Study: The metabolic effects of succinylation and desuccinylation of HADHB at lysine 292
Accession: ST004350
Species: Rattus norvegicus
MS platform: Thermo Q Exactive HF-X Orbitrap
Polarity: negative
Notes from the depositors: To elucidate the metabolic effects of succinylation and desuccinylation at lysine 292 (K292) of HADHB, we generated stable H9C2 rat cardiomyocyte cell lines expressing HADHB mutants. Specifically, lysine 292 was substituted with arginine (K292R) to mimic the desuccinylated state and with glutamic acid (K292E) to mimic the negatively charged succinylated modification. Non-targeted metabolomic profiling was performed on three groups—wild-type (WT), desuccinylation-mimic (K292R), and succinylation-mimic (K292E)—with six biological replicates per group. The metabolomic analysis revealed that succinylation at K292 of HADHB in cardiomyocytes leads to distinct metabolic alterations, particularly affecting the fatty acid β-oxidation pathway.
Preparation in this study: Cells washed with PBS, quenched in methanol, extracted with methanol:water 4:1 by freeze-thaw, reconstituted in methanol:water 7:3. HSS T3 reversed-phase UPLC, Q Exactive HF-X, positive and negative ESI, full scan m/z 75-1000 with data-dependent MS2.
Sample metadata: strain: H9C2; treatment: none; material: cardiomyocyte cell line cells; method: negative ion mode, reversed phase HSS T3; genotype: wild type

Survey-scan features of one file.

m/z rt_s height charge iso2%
239.0593 354 2.0e9 - -
223.0276 354 1.2e9 1 9
240.0595 354 3.4e8 - -
241.0547 354 2.0e8 1 3
275.0349 354 2.3e7 1 43
299.0802 354 1.2e7 1 12
91.0213 354 1.1e7 - -
313.0770 354 8.4e6 - -
206.1160 355 1.3e7 - -
163.0750 355 2.2e7 1 -
253.1438 356 7.6e7 1 -
209.1539 356 5.6e7 1 -
761.5792 356 9.5e6 1 -
474.2994 358 8.2e6 1 -
411.3055 359 1.2e9 1 7
823.6218 359 4.7e8 1 31
447.2801 359 1.3e8 1 33
471.3247 359 6.6e7 1 8
509.2839 359 3.1e7 1 11
845.5964 359 1.7e7 1 35
91.5127 359 1.7e7 - -
410.2999 359 1.7e7 - -
325.2011 359 1.6e7 - -
822.6085 359 1.4e7 - -
117.9276 359 1.3e7 1 -
91.6244 359 1.2e7 - -
102.8248 359 9.0e6 - -
859.5987 359 7.0e6 1 72
116.9276 360 1.1e8 - -
161.0595 361 8.0e6 - -
493.3100 361 7.6e6 1 -
144.1099 362 1.3e9 1 1
377.0123 362 8.9e6 1 -
143.1067 363 7.6e7 - -
225.1486 363 1.7e7 1 -
226.1127 363 9.9e6 - -
204.1317 363 6.8e6 - -
213.1491 366 1.3e7 1 -
177.0916 367 2.3e7 1 -
293.1751 369 3.5e7 1 -
257.1757 369 1.8e7 1 -
167.1064 369 1.2e7 1 -
236.1050 369 9.5e6 1 -
155.1066 370 1.2e7 1 -
489.2130 370 9.7e6 - -
298.1659 371 1.2e7 1 -
221.1021 372 6.1e7 1 7
281.1246 372 2.4e7 - -
299.0250 374 1.5e7 1 -
259.0968 375 7.5e6 1 -
247.1326 377 1.0e7 1 -
395.3107 378 3.5e7 1 9
455.3323 378 1.1e7 1 11
87.0440 378 7.0e6 - -
211.1326 381 2.6e8 1 1
167.1435 381 3.2e7 1 -
251.1280 381 1.2e7 1 -
489.2128 381 1.2e7 1 6
239.1287 382 4.7e7 1 -
195.1382 382 2.4e7 1 -
154.0626 382 1.7e7 - -
526.3167 382 1.4e7 1 -
436.3342 382 7.5e6 - -
160.1408 383 5.5e8 1 1
227.1640 383 1.2e7 1 -
271.1903 383 9.3e6 - -
749.5273 383 7.0e6 - -
157.1220 384 2.9e8 1 1
473.2156 384 9.0e7 1 5
722.5135 384 1.0e7 1 32
574.3423 384 8.8e6 1 -
293.1753 385 3.3e7 1 -
299.0247 385 1.9e7 1 -
761.5790 385 1.2e7 - -
522.2827 385 1.0e7 - -
750.5424 385 9.3e6 1 19
265.1440 385 8.7e6 1 -
599.3168 385 8.3e6 1 -
498.2635 385 4.1e7 1 -
748.5255 385 1.4e7 - -
790.5594 385 1.1e7 - -
449.1739 385 9.8e6 - -
359.0483 385 8.0e6 1 15
313.2369 386 3.6e7 1 -
524.2993 386 1.6e7 1 -
818.5955 386 1.4e7 1 -
816.5764 386 7.9e6 1 -
249.1489 387 1.0e7 1 -
291.1230 388 1.5e8 1 2
371.0641 389 2.3e7 1 19
293.1600 390 1.3e7 1 10
87.0438 390 1.2e7 1 -
278.1878 391 9.9e6 1 33
302.2335 391 3.8e7 1 3
450.2629 391 1.8e7 - -
552.3285 392 2.7e7 1 7
478.2938 392 8.9e6 1 -
231.1598 393 8.9e6 1 -
395.3105 395 1.3e8 1 10
791.6245 395 1.6e7 - -
792.6307 395 1.3e7 1 -
394.3042 395 9.3e6 - -
500.2755 396 8.1e7 1 6
455.3321 396 4.5e7 1 12
524.2739 397 6.2e7 1 12
286.1839 397 8.7e6 - -
241.1802 397 8.6e6 1 -
277.1796 397 8.3e6 - -
476.2789 397 1.1e7 1 -
436.3345 398 9.4e8 1 10
873.6764 398 6.8e7 - -
874.6886 398 6.5e7 1 13
315.2530 398 2.2e7 1 -
536.2618 398 1.8e7 - -
537.2658 398 1.2e7 1 -
499.3333 398 1.2e7 1 -
109.0826 398 7.6e6 - -
171.1376 399 1.0e8 1 -
435.3302 399 2.5e7 - -
472.3147 399 1.7e7 1 29
313.0790 400 1.4e8 - -
91.0208 400 4.1e7 1 -
314.0775 400 3.6e7 - -
297.0470 400 2.3e7 1 14
315.0741 400 2.1e7 1 7
548.3638 400 7.9e6 - -
93.0000 401 1.6e7 - -
134.8935 402 3.5e7 1 31
485.2814 402 1.9e7 1 7
277.1445 403 9.4e6 1 -
526.2938 403 3.7e7 1 7
255.1598 403 8.8e6 1 93
299.2217 405 8.7e6 1 -
367.2114 406 3.7e7 1 4
271.2282 406 1.0e8 1 2
255.2319 406 2.3e7 1 -
584.5307 406 1.5e7 - -
585.5406 406 1.0e7 1 -
583.5303 406 9.5e6 - -
388.1534 407 3.3e7 1 4
452.2761 408 4.2e7 1 4
554.3471 409 2.5e7 1 5
319.1546 409 2.0e7 1 -
502.2941 409 7.1e6 1 -
106.0397 409 1.4e7 - -
295.2280 409 1.3e7 1 -
480.3084 409 7.0e6 1 13
277.1793 410 4.6e7 - -
221.1533 411 7.4e7 1 -
619.2859 411 1.1e7 1 10
451.0302 411 1.1e7 1 21
248.1647 411 9.3e6 1 -
187.1665 412 2.8e8 1 1
269.2112 412 1.3e8 1 -
223.0275 412 2.4e7 - -
185.1542 412 1.6e7 - -
307.1895 412 1.1e7 1 -
186.1594 412 7.2e6 - -
233.1535 413 1.9e8 1 1
473.2807 413 1.5e7 1 -
84.0079 413 8.7e6 - -
478.2942 414 4.7e7 1 -
106.0397 414 3.5e7 - -
293.2128 414 2.0e7 1 -
580.3582 415 1.1e7 1 -
283.2646 416 3.0e8 1 2
373.0440 416 9.2e7 1 19
436.2816 416 6.9e7 1 -
285.2429 416 1.2e7 1 -
295.1218 418 7.6e7 1 9
297.2424 418 3.5e7 1 -
279.0913 418 1.6e7 - -
330.2642 418 9.9e6 1 -
134.8935 419 6.9e7 1 33
265.1465 419 6.2e7 1 5
146.9959 419 1.0e7 1 35
84.0081 419 9.6e6 - -
297.1515 419 7.9e6 1 -
306.2211 419 6.9e6 1 33
311.2939 421 2.8e7 1 3
433.1392 421 1.9e7 1 4
235.1692 421 7.3e6 1 -
462.2991 422 1.1e7 1 -
165.0398 423 1.7e8 - -
149.0089 423 2.2e7 - -
166.0393 423 1.4e7 1 -
167.0367 423 1.1e7 - -
283.1366 423 6.9e6 1 -
199.1692 423 1.4e8 1 1
295.2280 423 2.1e7 1 -
370.2788 423 7.9e6 1 7
158.9379 424 5.0e7 - -
253.1264 424 8.5e6 1 -
213.1859 424 6.9e6 - -
249.1489 425 2.8e7 - -
250.1438 427 1.1e8 1 1
277.1646 427 1.6e8 1 6
337.1852 427 5.8e7 1 8
313.1421 427 1.1e7 1 39
431.1506 427 8.0e6 1 -
